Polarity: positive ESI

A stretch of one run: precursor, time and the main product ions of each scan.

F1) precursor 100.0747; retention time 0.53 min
100.075:100 99.046:5 98.982:12

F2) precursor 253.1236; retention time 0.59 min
235.103:100 217.095:36 207.054:9 199.079:10 193.063:13 187.040:15 177.071:12 163.087:11 155.028:13 154.078:10 148.077:10 140.052:17 139.048:28 139.014:11 121.041:23 111.044:9 100.970:8 89.059:11

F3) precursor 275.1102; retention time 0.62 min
275.109:100 273.117:9 258.113:9 255.095:10 241.066:7 228.074:8 210.161:7 205.063:8 193.122:7 185.007:12 184.047:7 175.073:7 168.074:8 165.994:12 161.096:7 158.067:9 151.076:8 132.063:10

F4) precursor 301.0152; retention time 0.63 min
301.016:17 299.151:14 299.104:5 231.035:5 228.111:6 223.056:36 222.060:25 221.059:100 219.048:5 206.033:5 204.033:9 187.089:5 186.091:53 185.082:35 169.064:6 155.070:5 141.088:6 108.064:8

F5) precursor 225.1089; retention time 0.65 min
225.109:100 216.103:9 210.151:7 207.025:7 206.101:8 198.114:7 190.014:12 189.119:8 181.077:9 166.120:9 153.088:10 137.074:7 135.046:7 125.072:10 122.094:8 121.101:9 113.011:7 98.061:11

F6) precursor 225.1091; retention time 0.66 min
225.108:100 216.121:8 214.049:9 209.056:15 208.114:9 206.051:9 196.073:7 194.033:7 187.097:8 181.059:8 166.117:7 149.066:9 143.014:7 123.044:7 122.097:18 121.102:8 114.088:8 100.024:7

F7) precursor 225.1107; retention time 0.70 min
225.111:100 207.086:7 206.082:13 194.044:7 181.147:8 178.085:9 178.060:7 173.045:14 172.049:7 167.072:10 164.102:6 157.055:7 153.046:7 149.092:7 125.036:6 109.079:7 95.049:6 93.070:6

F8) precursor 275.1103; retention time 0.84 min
275.109:100 273.182:8 259.110:11 241.099:5 238.168:6 238.111:7 232.146:6 228.166:6 205.121:10 205.096:5 191.063:5 177.085:7 173.106:7 163.027:5 157.092:8 156.110:5 139.037:7 116.108:6

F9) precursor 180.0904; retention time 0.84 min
180.092:50 177.221:6 171.084:100 170.805:9 163.050:6 162.078:8 159.067:7 158.084:6 157.085:6 157.069:5 151.044:5 143.104:17 143.087:8 135.097:11 124.073:8 121.072:7 118.046:5 114.044:5

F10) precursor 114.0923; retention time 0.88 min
114.091:100 97.065:12 85.061:5

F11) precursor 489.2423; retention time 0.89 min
435.711:11 407.108:11 331.144:19 331.098:10 330.137:14 329.129:100 329.095:10 313.133:9 280.120:10 249.157:9 205.097:14 199.057:13 187.026:15 185.049:9 180.086:9 172.061:10 171.087:10 127.036:9

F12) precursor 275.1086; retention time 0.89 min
275.109:100 259.116:7 257.089:7 221.119:7 221.088:6 207.055:5 199.061:9 199.036:5 180.084:9 179.071:5 177.116:7 176.973:7 165.983:6 162.093:7 143.106:5 133.061:6 123.076:6 117.060:5

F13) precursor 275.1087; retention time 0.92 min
275.110:100 256.186:5 235.075:4 220.138:4 217.101:9 215.075:4 183.092:4 176.058:4 175.077:5 170.109:5 156.032:4 155.043:4 151.075:4 145.016:5 133.084:5 125.101:4 107.041:5 85.101:7

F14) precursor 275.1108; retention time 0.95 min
275.111:100 273.119:5 258.165:7 247.047:5 230.081:5 222.120:5 219.060:5 217.107:7 206.086:5 199.060:6 194.154:5 193.081:5 173.083:5 139.103:4 132.098:4 131.085:4 130.985:7 121.101:5

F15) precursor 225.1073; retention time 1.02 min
225.107:100 209.150:10 207.145:6 207.101:11 206.151:5 191.128:6 181.051:5 179.072:7 177.021:5 167.105:6 164.038:13 160.063:6 146.040:7 139.085:8 135.042:6 133.096:6 107.082:5 81.071:10

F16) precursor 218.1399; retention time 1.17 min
215.056:6 202.103:6 202.021:5 201.110:6 200.078:3 185.108:3 183.101:100 183.062:4 182.073:4 181.126:3 176.980:3 165.081:5 157.088:4 155.107:4 141.093:15 131.050:5 131.003:5 99.044:15

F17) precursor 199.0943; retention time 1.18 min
199.093:100 189.061:10 182.948:9 181.122:11 181.086:19 180.066:12 166.058:10 163.076:12 153.124:13 153.090:16 147.048:10 147.030:9 139.074:14 137.067:10 107.100:10 107.081:9 100.074:9 81.076:10

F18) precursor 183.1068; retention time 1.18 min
168.039:10 167.070:9 165.092:100 155.108:50 146.025:9 143.004:7 142.129:8 141.961:19 141.089:12 137.096:35 137.060:19 133.027:15 125.059:72 123.079:58 119.089:10 108.086:8 99.043:25 97.067:17

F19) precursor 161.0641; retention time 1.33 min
161.065:100 149.043:11 147.049:24 143.071:6 142.086:7 139.057:9 139.033:6 138.045:46 137.058:8 129.946:8 129.040:7 114.025:6 111.081:7 111.045:8 103.048:5 100.029:7 94.054:10 84.959:6

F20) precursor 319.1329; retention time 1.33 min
319.136:100 317.156:7 304.141:11 303.140:22 261.132:14 259.113:7 233.094:8 222.101:15 211.083:7 209.076:10 199.013:8 198.954:7 191.144:6 188.928:7 182.071:10 174.072:10 167.106:7 127.004:8

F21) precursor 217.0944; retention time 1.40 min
201.104:9 199.094:11 184.104:14 183.102:100 171.067:12 165.088:21 155.109:33 153.090:8 147.084:8 145.099:12 144.080:15 141.055:9 125.060:21 124.033:18 123.079:14 100.991:14 99.042:28 96.089:8

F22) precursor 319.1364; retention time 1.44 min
319.140:100 317.158:7 303.153:11 262.108:7 261.131:7 240.088:6 233.070:11 229.032:6 212.093:12 205.107:6 200.108:7 199.058:12 185.039:7 174.099:6 162.054:8 156.081:10 153.054:6 95.058:7

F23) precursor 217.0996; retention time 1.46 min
217.098:66 200.108:6 199.104:13 183.103:100 183.051:6 178.095:6 174.996:9 173.115:7 158.063:5 155.128:6 147.079:6 144.081:36 141.052:13 129.025:6 127.071:5 125.065:6 111.083:11 101.063:6

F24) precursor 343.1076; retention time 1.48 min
343.108:59 341.268:35 341.163:18 341.125:20 327.187:21 327.160:35 325.089:23 281.157:18 263.148:13 193.049:16 183.101:19 183.062:16 182.054:16 181.086:14 181.049:100 169.053:16 163.081:15 144.137:15

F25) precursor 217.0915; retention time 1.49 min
211.011:6 201.091:5 187.080:5 183.101:100 183.018:7 181.086:5 179.106:5 165.092:18 164.999:6 155.118:6 153.114:9 152.139:7 144.080:38 133.083:5 123.079:8 100.051:6 95.039:6 84.962:5

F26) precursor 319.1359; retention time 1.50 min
319.136:100 303.139:6 291.090:4 277.088:4 264.156:7 261.164:5 251.115:5 246.031:6 234.055:5 226.086:5 215.031:5 193.062:5 188.949:5 188.064:5 185.012:8 169.041:5 137.099:6 125.079:5

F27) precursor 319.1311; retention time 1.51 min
303.135:100 276.192:58 274.208:54 262.143:56 261.124:84 260.085:65 258.091:67 257.031:56 255.124:63 247.084:60 207.096:65 205.064:60 188.130:63 179.050:79 163.030:95 139.071:51 111.066:84 79.057:56

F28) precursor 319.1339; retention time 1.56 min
319.136:100 303.136:15 285.136:7 274.187:6 273.123:6 265.115:6 261.131:18 259.039:5 256.105:7 244.149:10 218.044:6 215.069:8 186.990:5 171.072:7 167.086:5 161.096:5 161.067:10 137.059:5

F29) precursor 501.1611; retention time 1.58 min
501.155:100 498.255:8 410.112:8 402.028:9 362.088:10 360.217:8 345.108:9 342.099:8 335.086:8 321.075:9 291.089:12 286.128:10 285.168:9 283.153:8 251.097:10 242.152:8 199.027:8 137.063:14

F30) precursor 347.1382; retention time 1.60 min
327.092:5 304.072:5 293.177:6 271.016:5 254.077:6 250.121:5 217.108:7 201.055:6 193.051:5 186.084:13 185.082:100 185.051:7 165.052:5 165.033:4 154.061:10 153.055:34 140.041:7 125.058:13
